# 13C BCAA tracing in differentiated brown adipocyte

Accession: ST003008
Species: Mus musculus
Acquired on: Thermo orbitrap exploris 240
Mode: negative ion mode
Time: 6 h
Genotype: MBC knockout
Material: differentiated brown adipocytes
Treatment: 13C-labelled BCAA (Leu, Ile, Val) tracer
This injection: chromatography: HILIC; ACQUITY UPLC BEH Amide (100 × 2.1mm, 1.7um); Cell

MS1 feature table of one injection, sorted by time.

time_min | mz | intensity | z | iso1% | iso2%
0.97 | 281.134 | 1.7e5 | - | - | -
0.98 | 203.962 | 4.9e5 | - | - | -
0.98 | 131.062 | 4.2e5 | - | - | -
0.98 | 307.176 | 3.5e5 | - | - | -
0.98 | 346.013 | 1.3e5 | - | - | -
0.98 | 347.861 | 9.0e4 | - | - | -
0.98 | 404.975 | 8.2e4 | - | - | -
1.00 | 203.087 | 6.5e5 | - | - | -
1.00 | 340.996 | 2.0e5 | - | - | -
1.00 | 268.098 | 1.8e5 | - | - | -
1.00 | 207.087 | 1.6e5 | - | - | -
1.00 | 129.059 | 1.2e5 | - | - | -
1.00 | 249.098 | 1.0e5 | - | - | -
1.01 | 133.069 | 4.0e5 | - | - | -
1.01 | 364.988 | 2.6e5 | - | - | -
1.01 | 560.955 | 2.2e5 | - | - | -
1.01 | 505.082 | 1.7e5 | - | - | -
1.01 | 169.123 | 1.2e5 | - | - | -
1.01 | 327.032 | 1.0e5 | - | - | -
1.03 | 334.902 | 4.6e5 | - | - | -
1.03 | 332.905 | 2.6e5 | - | - | -
1.03 | 558.958 | 1.5e5 | - | - | -
1.03 | 481.974 | 1.3e5 | - | - | -
1.03 | 311.145 | 1.3e5 | - | - | -
1.03 | 292.015 | 1.1e5 | - | - | -
1.03 | 253.111 | 9.6e4 | - | - | -
1.03 | 177.092 | 7.5e4 | - | - | -
1.03 | 502.850 | 7.0e4 | - | - | -
1.04 | 362.990 | 3.9e5 | - | - | -
1.04 | 148.040 | 3.9e5 | - | - | -
1.04 | 355.010 | 1.6e5 | - | - | -
1.04 | 483.971 | 1.4e5 | - | - | -
1.04 | 289.980 | 1.2e5 | - | - | -
1.04 | 143.035 | 1.2e5 | - | - | -
1.04 | 338.909 | 9.9e4 | - | - | -
1.04 | 562.952 | 8.0e4 | - | - | -
1.06 | 195.008 | 1.5e5 | - | - | -
1.06 | 188.935 | 1.2e5 | - | - | -
1.06 | 357.007 | 1.0e5 | - | - | -
1.06 | 309.953 | 9.0e4 | - | - | -
1.06 | 239.023 | 8.8e4 | - | - | -
1.06 | 394.923 | 7.4e4 | - | - | -
1.07 | 88.004 | 5.3e5 | - | - | -
1.07 | 106.041 | 4.1e5 | - | - | -
1.07 | 85.029 | 3.9e5 | - | - | -
1.07 | 182.989 | 2.5e5 | - | - | -
1.07 | 186.077 | 1.5e5 | - | - | -
1.07 | 276.930 | 1.5e5 | - | - | -
1.07 | 321.989 | 1.4e5 | - | - | -
1.07 | 358.907 | 1.3e5 | - | - | -
1.07 | 180.066 | 1.1e5 | - | - | -
1.07 | 278.057 | 1.1e5 | - | - | -
1.07 | 97.041 | 1.1e5 | - | - | -
1.07 | 194.057 | 1.0e5 | - | - | -
1.07 | 344.975 | 9.8e4 | - | - | -
1.07 | 132.030 | 9.7e4 | - | - | -
1.07 | 121.031 | 8.2e4 | - | - | -
1.09 | 222.913 | 2.7e5 | - | - | -
1.09 | 274.949 | 2.4e5 | - | - | -
1.09 | 224.910 | 2.4e5 | - | - | -
1.09 | 101.061 | 1.4e5 | - | - | -
1.09 | 244.897 | 9.9e4 | - | - | -
1.10 | 190.943 | 9.2e5 | - | - | -
1.10 | 379.914 | 3.7e5 | - | - | -
1.10 | 216.985 | 3.0e5 | - | - | -
1.10 | 262.884 | 1.9e5 | - | - | -
1.10 | 178.923 | 1.2e5 | - | - | -
1.10 | 422.858 | 1.0e5 | - | - | -
1.10 | 425.929 | 9.6e4 | - | - | -
1.10 | 292.086 | 9.4e4 | - | - | -
1.10 | 458.851 | 8.8e4 | - | - | -
1.10 | 325.185 | 8.7e4 | - | - | -
1.10 | 336.989 | 8.0e4 | - | - | -
1.12 | 248.907 | 9.4e5 | - | - | -
1.12 | 333.885 | 1.5e5 | - | - | -
1.12 | 335.172 | 1.4e5 | - | - | -
1.12 | 632.801 | 1.2e5 | - | - | -
1.12 | 194.950 | 1.1e5 | - | - | -
1.12 | 127.040 | 1.1e5 | - | - | -
1.12 | 247.914 | 9.9e4 | - | - | -
1.12 | 111.020 | 8.9e4 | - | - | -
1.12 | 120.020 | 8.8e4 | - | - | -
1.12 | 296.000 | 8.5e4 | - | - | -
1.12 | 349.858 | 7.8e4 | - | - | -
1.13 | 192.953 | 5.2e5 | - | - | -
1.13 | 406.883 | 5.0e5 | - | - | -
1.13 | 353.048 | 4.6e5 | 1 | 20 | -
1.13 | 277.924 | 2.6e5 | - | - | -
1.13 | 614.831 | 2.4e5 | 1 | 43 | 103
1.13 | 188.938 | 1.7e5 | - | - | -
1.13 | 204.924 | 1.6e5 | - | - | -
1.13 | 485.870 | 1.4e5 | - | - | -
1.13 | 226.907 | 1.3e5 | - | - | -
1.13 | 630.804 | 1.1e5 | - | - | -
1.13 | 382.010 | 9.2e4 | - | - | -
1.14 | 418.863 | 6.9e5 | 1 | 18 | 54
1.14 | 416.866 | 5.4e5 | - | - | -
1.14 | 250.904 | 3.3e5 | - | - | -
1.14 | 487.867 | 2.4e5 | - | - | -
1.14 | 288.926 | 1.9e5 | - | - | -
1.14 | 323.010 | 1.6e5 | - | - | -
1.14 | 237.080 | 1.6e5 | - | - | -
1.14 | 84.009 | 1.1e5 | - | - | -
1.14 | 501.844 | 1.1e5 | - | - | -
1.14 | 201.059 | 9.8e4 | - | - | -
1.14 | 330.981 | 8.0e4 | - | - | -
1.14 | 335.882 | 7.2e4 | - | - | -
1.16 | 203.074 | 9.3e5 | - | - | -
1.16 | 365.020 | 7.6e5 | 1 | 12 | 77
1.16 | 326.987 | 4.4e5 | - | - | -
1.16 | 190.942 | 3.4e5 | - | - | -
1.16 | 384.901 | 3.3e5 | - | - | -
1.16 | 328.984 | 3.3e5 | - | - | -
1.16 | 264.881 | 3.2e5 | - | - | -
1.16 | 288.934 | 1.8e5 | - | - | -
1.16 | 612.834 | 1.7e5 | - | - | -
1.16 | 351.004 | 1.3e5 | - | - | -
1.17 | 246.910 | 9.7e5 | - | - | -
1.17 | 286.937 | 7.5e5 | - | - | -
1.17 | 163.040 | 6.3e5 | - | - | -
1.17 | 190.939 | 2.0e5 | - | - | -
1.17 | 425.059 | 1.7e5 | - | - | -
1.17 | 369.014 | 1.6e5 | - | - | -
1.17 | 331.888 | 1.6e5 | - | - | -
1.17 | 519.297 | 1.3e5 | - | - | -
1.17 | 325.007 | 1.3e5 | - | - | -
1.17 | 618.825 | 1.0e5 | - | - | -
1.17 | 407.887 | 8.5e4 | - | - | -
1.17 | 476.822 | 8.5e4 | - | - | -
1.17 | 628.807 | 7.9e4 | - | - | -
1.19 | 203.086 | 6.3e5 | - | - | -
1.19 | 202.092 | 3.9e5 | - | - | -
1.19 | 101.024 | 3.8e5 | - | - | -
1.19 | 211.038 | 3.3e5 | - | - | -
1.19 | 218.049 | 2.9e5 | - | - | -
1.19 | 290.860 | 2.5e5 | - | - | -
1.19 | 190.962 | 2.3e5 | - | - | -
1.19 | 423.062 | 2.2e5 | - | - | -
1.19 | 460.848 | 1.7e5 | - | - | -
1.19 | 335.850 | 9.8e4 | - | - | -
1.19 | 330.964 | 7.1e4 | - | - | -
1.20 | 163.896 | 1.0e6 | - | - | -
1.20 | 165.894 | 9.3e5 | - | - | -
1.20 | 483.135 | 4.6e5 | 1 | 25 | 65
1.20 | 373.102 | 3.0e5 | - | - | -
1.20 | 375.100 | 2.5e5 | - | - | -
1.20 | 292.858 | 2.5e5 | - | - | -
1.20 | 182.825 | 2.3e5 | - | - | -
1.20 | 190.936 | 1.8e5 | - | - | -
1.20 | 248.874 | 1.7e5 | - | - | -
1.20 | 143.913 | 1.7e5 | - | - | -
1.20 | 294.855 | 1.5e5 | - | - | -
1.20 | 250.872 | 1.3e5 | - | - | -
1.20 | 175.061 | 1.3e5 | - | - | -
1.20 | 185.013 | 1.2e5 | - | - | -
1.20 | 180.827 | 1.0e5 | - | - | -
1.20 | 503.841 | 9.9e4 | - | - | -
1.20 | 309.171 | 9.2e4 | - | - | -
1.20 | 134.895 | 7.7e4 | - | - | -
1.20 | 100.004 | 7.4e4 | - | - | -
1.22 | 202.063 | 3.0e5 | - | - | -
1.22 | 229.145 | 2.6e5 | - | - | -
1.22 | 273.955 | 1.9e5 | - | - | -
1.22 | 293.125 | 1.9e5 | - | - | -
1.22 | 296.099 | 1.8e5 | - | - | -
1.22 | 188.938 | 1.8e5 | - | - | -
1.22 | 306.156 | 1.6e5 | - | - | -
1.22 | 338.909 | 7.8e4 | - | - | -
1.22 | 181.868 | 7.7e4 | - | - | -
1.22 | 326.981 | 7.6e4 | - | - | -
1.23 | 278.057 | 2.1e5 | - | - | -
1.23 | 325.035 | 1.3e5 | - | - | -
1.23 | 269.080 | 1.2e5 | - | - | -
1.23 | 336.913 | 1.1e5 | - | - | -
1.23 | 369.186 | 8.6e4 | - | - | -
1.23 | 325.114 | 7.6e4 | - | - | -
1.23 | 112.052 | 7.6e4 | - | - | -
1.23 | 562.952 | 6.5e4 | - | - | -
1.25 | 129.092 | 3.1e5 | - | - | -
1.25 | 236.105 | 2.1e5 | - | - | -
1.25 | 348.019 | 1.8e5 | - | - | -
1.25 | 249.911 | 8.9e4 | - | - | -
1.25 | 327.032 | 7.6e4 | - | - | -
1.25 | 416.022 | 6.9e4 | - | - | -
1.26 | 157.051 | 1.6e5 | - | - | -
1.26 | 342.993 | 1.5e5 | - | - | -
1.26 | 221.155 | 1.4e5 | - | - | -
1.26 | 290.969 | 1.3e5 | - | - | -
1.26 | 184.029 | 1.1e5 | - | - | -
1.26 | 86.000 | 1.0e5 | - | - | -
1.26 | 462.845 | 9.1e4 | - | - | -
1.26 | 266.879 | 8.6e4 | - | - | -
1.26 | 87.045 | 7.1e4 | - | - | -
1.28 | 329.153 | 3.3e5 | - | - | -
1.28 | 422.078 | 2.3e5 | - | - | -
1.28 | 429.259 | 1.8e5 | - | - | -
1.28 | 202.027 | 1.4e5 | - | - | -
1.28 | 331.150 | 1.3e5 | - | - | -
1.28 | 295.991 | 1.2e5 | - | - | -
1.28 | 293.994 | 1.2e5 | - | - | -
